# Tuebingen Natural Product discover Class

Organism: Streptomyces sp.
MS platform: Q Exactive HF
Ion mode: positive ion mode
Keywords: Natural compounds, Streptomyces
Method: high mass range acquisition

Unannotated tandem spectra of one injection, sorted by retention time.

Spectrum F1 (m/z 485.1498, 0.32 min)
59.0254 50
67.0993 45
102.0916 494
118.1099 54
177.0640 70
184.1695 185
203.0788 326
219.0183 173
219.0441 143
219.2002 49
241.0611 286
267.0768 999
302.1945 50
303.3345 93

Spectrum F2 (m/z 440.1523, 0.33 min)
54.9860 52
79.1145 54
181.0969 999
196.0632 184
219.0232 259
245.0952 203
288.7002 51
303.3283 72
325.0691 53
331.9840 51
401.7207 60

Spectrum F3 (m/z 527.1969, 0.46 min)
203.0786 293
219.1096 78
267.0769 999
283.1078 415
303.3221 133
425.0088 60

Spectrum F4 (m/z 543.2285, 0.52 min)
93.0988 31
219.0273 58
219.0528 126
219.1105 222
283.1080 999
303.3311 46
520.2189 30

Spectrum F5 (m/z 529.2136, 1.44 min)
70.0657 148
133.9385 43
137.0702 65
148.1838 40
165.1384 48
193.1341 208
215.8738 50
219.0632 271
224.0036 45
235.0188 44
253.0292 43
261.3215 53
291.0405 255
291.0757 48
303.3304 66
309.0922 125
337.0865 580
338.1986 49
483.2074 65
501.2180 999

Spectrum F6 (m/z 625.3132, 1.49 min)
84.0810 121
114.8597 53
128.0199 60
205.0130 65
218.8678 304
303.3343 77
309.2771 55
407.1842 107
508.2701 145
589.2860 72
607.3011 129
625.3137 999

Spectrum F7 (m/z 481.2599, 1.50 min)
103.8956 44
219.0626 204
289.1344 77
317.8841 56
347.1782 55
352.1782 65
417.2467 138
463.2472 175
481.2596 999

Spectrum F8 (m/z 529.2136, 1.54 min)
70.0655 145
137.0706 107
143.0082 38
165.1384 42
193.1337 260
196.0083 41
218.9625 180
218.9886 54
224.0025 50
253.0305 42
289.0647 48
291.0811 62
303.3308 66
307.0741 45
309.0912 77
337.0865 707
360.1400 54
443.9020 36
483.2024 70
501.2180 999
523.3664 39
529.2071 73

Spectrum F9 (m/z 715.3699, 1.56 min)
84.9602 234
102.9702 62
218.7483 241
285.1119 183
295.0964 100
303.1222 84
303.3128 48
313.1065 999
331.1175 323
490.1317 39
631.1241 37

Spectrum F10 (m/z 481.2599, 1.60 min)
70.0456 26
121.1031 28
150.8805 28
160.0547 32
211.1434 31
219.0647 158
271.1247 47
289.1322 49
303.3276 38
340.6714 26
352.1785 42
417.2429 125
435.2547 80
445.2367 78
463.2479 233
481.2595 999

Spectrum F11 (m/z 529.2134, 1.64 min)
70.0654 102
137.0706 72
165.1380 61
168.0132 32
193.1333 300
211.1430 27
224.0024 44
235.0195 43
239.0492 26
267.0450 41
289.0659 93
291.0821 111
303.3314 46
307.0762 89
309.0924 161
321.0549 29
337.0869 812
360.1392 81
483.2080 59
499.1990 30
501.2184 999
529.2104 57

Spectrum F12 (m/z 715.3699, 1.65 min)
84.9602 257
102.9705 27
218.7507 132
285.1125 158
295.0964 130
303.1221 118
303.3253 36
313.1067 999
331.1172 271
336.1222 38
505.2322 27
523.8065 20

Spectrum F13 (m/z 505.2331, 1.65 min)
84.9602 474
102.9709 68
140.9032 35
219.2063 192
267.0995 44
285.1118 360
295.0979 84
303.1216 150
303.3266 60
313.1067 999
331.1164 278
336.1246 44
459.9152 43

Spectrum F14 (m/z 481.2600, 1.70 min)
218.8755 104
271.1226 26
289.1321 49
295.8784 23
303.3321 30
333.6578 30
352.1840 56
389.2471 48
417.2452 105
435.2534 96
445.2416 64
463.2486 217
481.2602 999

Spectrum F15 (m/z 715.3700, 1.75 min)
84.9602 295
102.9706 31
267.0999 38
285.1123 188
295.0974 105
303.1232 115
303.3249 59
313.1065 999
331.1172 268
336.1210 22
505.2338 21

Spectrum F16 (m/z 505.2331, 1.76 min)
84.9602 619
102.9704 63
148.9993 48
219.0662 214
267.1002 44
285.1121 364
295.0970 94
303.1212 172
313.1064 999
331.1170 296
354.6899 52

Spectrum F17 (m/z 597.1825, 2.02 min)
219.0706 101
288.0725 23
303.3167 40
310.2332 21
325.0619 24
343.0285 39
343.0762 999
353.0602 146
371.0680 46
569.1904 129

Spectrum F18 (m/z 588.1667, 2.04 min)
70.0657 360
104.0623 332
120.1025 35
172.1122 58
173.1197 507
200.1073 52
201.1142 151
218.7528 216
261.0451 46
270.0429 40
299.0481 176
301.0646 62
303.3197 60
316.0589 34
317.0578 999
332.0428 64
341.0461 39
343.3543 36
344.0369 39
345.0514 321
350.0555 61
451.1031 135

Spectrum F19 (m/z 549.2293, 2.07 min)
61.0238 49
219.0626 142
219.0888 170
255.0652 80
260.9008 50
303.3327 87
305.1083 97
323.1184 133
457.2168 77
485.2122 58
503.2247 102
531.2157 203
549.2285 999

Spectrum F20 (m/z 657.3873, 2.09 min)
219.0689 105
303.3184 27
339.2250 999
339.2617 21
340.2285 364
341.1515 217
341.2296 233

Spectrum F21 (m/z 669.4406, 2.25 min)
156.0978 35
161.0823 33
303.3262 80
323.1936 294
337.2092 999
369.2354 687
397.9475 39

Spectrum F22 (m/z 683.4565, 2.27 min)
127.0475 42
192.0607 40
198.1492 47
337.2095 999
369.2351 441
452.9675 44
459.8010 43
613.8320 60

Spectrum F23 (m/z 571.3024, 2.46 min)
76.9103 23
130.0651 999
132.0811 49
219.0438 140
272.0144 27
286.1555 152
351.2274 32
448.0472 24

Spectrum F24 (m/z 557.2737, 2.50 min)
120.0809 53
172.9971 49
219.0656 183
219.0915 88
243.0515 158
337.2092 999
439.5091 42

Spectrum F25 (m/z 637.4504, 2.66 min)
140.8842 25
219.0318 147
222.1103 109
260.1241 26
293.8566 26
303.3359 44
323.1956 36
323.2300 999
337.2093 257
517.1451 29
632.9521 24

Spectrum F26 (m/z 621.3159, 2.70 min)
62.9213 52
66.9632 54
219.1959 135
219.2228 180
307.1989 194
322.1519 999
342.8661 59
472.7557 58

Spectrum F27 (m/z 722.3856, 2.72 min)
123.0301 36
130.0650 999
142.0033 36
219.0240 196
268.0775 40
300.1704 164
402.3132 36
614.2299 33
651.8749 36

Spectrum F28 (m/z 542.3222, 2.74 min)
130.0651 999
166.9324 60
177.8307 61
219.0598 336
300.1686 116

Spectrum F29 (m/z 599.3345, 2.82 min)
93.0192 50
130.0652 999
197.9194 63
251.0888 61
300.1690 129
303.3050 62
303.3401 116
512.3881 55

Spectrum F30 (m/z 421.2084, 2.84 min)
54.0817 30
101.0526 29
119.9720 31
219.0465 208
243.0875 999
244.0949 90
257.1020 55
303.3329 36
331.7380 32
378.1534 894
421.2139 81

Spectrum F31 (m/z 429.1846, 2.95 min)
69.0338 21
71.0497 9
91.0577 8
99.0443 8
219.0780 27
251.1180 10
266.1406 80
279.1479 27
295.1252 11
297.1068 8
298.1129 87
312.1281 11
313.1363 329
325.1362 107
429.1836 999

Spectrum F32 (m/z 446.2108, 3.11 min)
74.0969 105
219.0734 111
265.1574 24
297.1289 71
303.3307 32
311.1446 49
312.1523 213
353.9674 21
431.1849 27
446.2096 999

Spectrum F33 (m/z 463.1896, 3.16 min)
50.0324 20
69.9456 20
74.0967 20
219.0593 121
266.1419 30
267.1484 77
279.1481 23
296.0987 56
299.1208 29
303.3168 24
311.1205 200
313.0977 25
314.1077 180
323.1223 30
327.1158 43
329.1308 82
415.8881 22
427.1688 45
430.1552 405
445.1789 269
448.1662 206
463.1891 999

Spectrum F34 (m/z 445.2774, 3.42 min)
73.0471 46
91.0574 123
133.0646 56
149.0597 40
167.0559 74
219.0852 210
303.3162 45
359.0269 40
367.1043 47
445.2767 999

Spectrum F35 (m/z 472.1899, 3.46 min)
186.9422 58
189.1427 54
219.0851 354
296.1210 141
303.3243 95
311.1436 161
364.7768 64
472.1883 999

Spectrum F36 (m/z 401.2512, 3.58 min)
99.9083 64
276.9157 74
303.3202 115
359.2033 173
401.2515 999

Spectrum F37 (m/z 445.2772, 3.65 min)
84.8921 61
91.0577 92
167.0551 74
219.0748 326
297.1980 49
303.3288 93
359.0262 50
380.0872 55
403.2300 141
417.2108 55
445.2757 999

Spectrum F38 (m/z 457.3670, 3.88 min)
74.0969 166
95.9833 109
117.9331 141
197.1310 120
319.1989 455
320.2026 999
356.1672 237
439.2400 707

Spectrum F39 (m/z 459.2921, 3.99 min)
74.0970 161
77.0135 42
91.0547 41
123.9161 45
157.0644 60
185.0594 51
213.0544 999
219.0526 247
250.2345 49
272.1063 42
303.3141 46
306.7443 47
314.8076 45
459.2921 430

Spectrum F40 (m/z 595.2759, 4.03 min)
284.1392 187
303.3338 113
374.2064 144
375.1719 64
376.1744 68
389.1980 55
390.1900 147
391.2010 510
400.1838 226
404.2317 295
417.2124 358
428.1809 999
430.2093 156
445.2073 134
447.2379 504
507.2493 641
508.2562 379
567.2744 416
595.2709 347

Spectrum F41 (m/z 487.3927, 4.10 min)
57.0705 47
74.0969 999
219.0636 60
219.0896 155
230.8727 39
277.7088 34
303.3157 46

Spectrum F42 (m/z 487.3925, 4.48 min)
74.0970 999
219.0446 315
314.8031 54
469.3353 89

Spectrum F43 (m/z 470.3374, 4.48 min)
133.0645 77
134.0684 47
162.0548 93
219.0789 105
224.2375 21
251.2419 16
267.2780 132
277.2687 20
303.3163 23
320.1184 27
411.3000 361
470.3369 999

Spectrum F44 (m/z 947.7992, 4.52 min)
91.0546 311
212.2371 188
304.2993 999
305.3040 23

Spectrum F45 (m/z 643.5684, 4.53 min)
58.0658 99
91.0546 284
212.2370 173
304.2993 999

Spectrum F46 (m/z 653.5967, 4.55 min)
58.0657 112
91.0546 310
212.2369 200
304.2992 999

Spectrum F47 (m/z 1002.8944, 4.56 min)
91.0542 203
156.0143 50
212.2360 132
243.8108 55
303.3373 210
304.2994 999
631.7306 65
632.6104 55
690.7304 49

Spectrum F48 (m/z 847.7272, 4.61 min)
83.9436 46
91.0545 232
106.1052 45
139.1790 45
143.8821 45
212.2368 194
303.3130 80
303.3467 90
304.2993 999
536.3945 49

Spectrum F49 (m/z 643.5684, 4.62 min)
58.0657 101
91.0546 292
212.2370 196
304.2994 999

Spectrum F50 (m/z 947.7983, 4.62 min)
91.0546 306
212.2371 205
304.2994 999

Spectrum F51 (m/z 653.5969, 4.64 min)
58.0658 115
91.0546 306
212.2370 189
304.2993 999

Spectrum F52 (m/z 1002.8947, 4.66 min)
79.0028 50
85.0115 56
91.0547 160
212.2365 135
230.1594 67
303.3121 168
304.2991 999
611.4276 54
939.8113 54

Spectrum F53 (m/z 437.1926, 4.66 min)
64.0218 45
96.9621 49
102.9909 40
107.9322 45
219.0577 102
219.0839 152
303.3192 64
333.1173 46
388.9002 50
437.1930 999

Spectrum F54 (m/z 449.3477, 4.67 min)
57.0705 117
74.0969 956
209.1281 31
292.2013 29
293.1855 47
302.1857 76
376.2587 999
449.3485 26

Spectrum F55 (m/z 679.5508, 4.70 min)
58.0657 102
91.0546 301
212.2372 176
219.0529 53
219.0787 23
304.2993 999

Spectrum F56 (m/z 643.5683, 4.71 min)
58.0658 116
91.0546 330
212.2372 209
304.2994 999

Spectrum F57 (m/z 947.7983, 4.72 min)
91.0546 298
212.2371 209
304.2994 999
305.3030 20

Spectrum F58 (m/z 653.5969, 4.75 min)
58.0658 116
91.0546 325
212.2370 196
304.2993 999

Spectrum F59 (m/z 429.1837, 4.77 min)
91.0578 59
103.9135 59
135.0361 68
138.1734 51
146.9484 51
153.8588 50
303.3300 77
313.1367 216
325.1365 114
378.2983 60
429.1834 999

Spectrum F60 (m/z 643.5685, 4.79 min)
58.0657 105
91.0546 291
212.2370 191
304.2993 999

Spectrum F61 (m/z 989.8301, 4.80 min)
91.0545 226
212.2370 200
219.0641 115
303.3087 25
304.2993 999
921.7159 22
928.1357 22

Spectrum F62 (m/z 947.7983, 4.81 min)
91.0546 282
212.2371 180
304.2993 999
305.3022 20

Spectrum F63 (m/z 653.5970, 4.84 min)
58.0658 108
91.0546 288
212.2369 172
304.2993 999
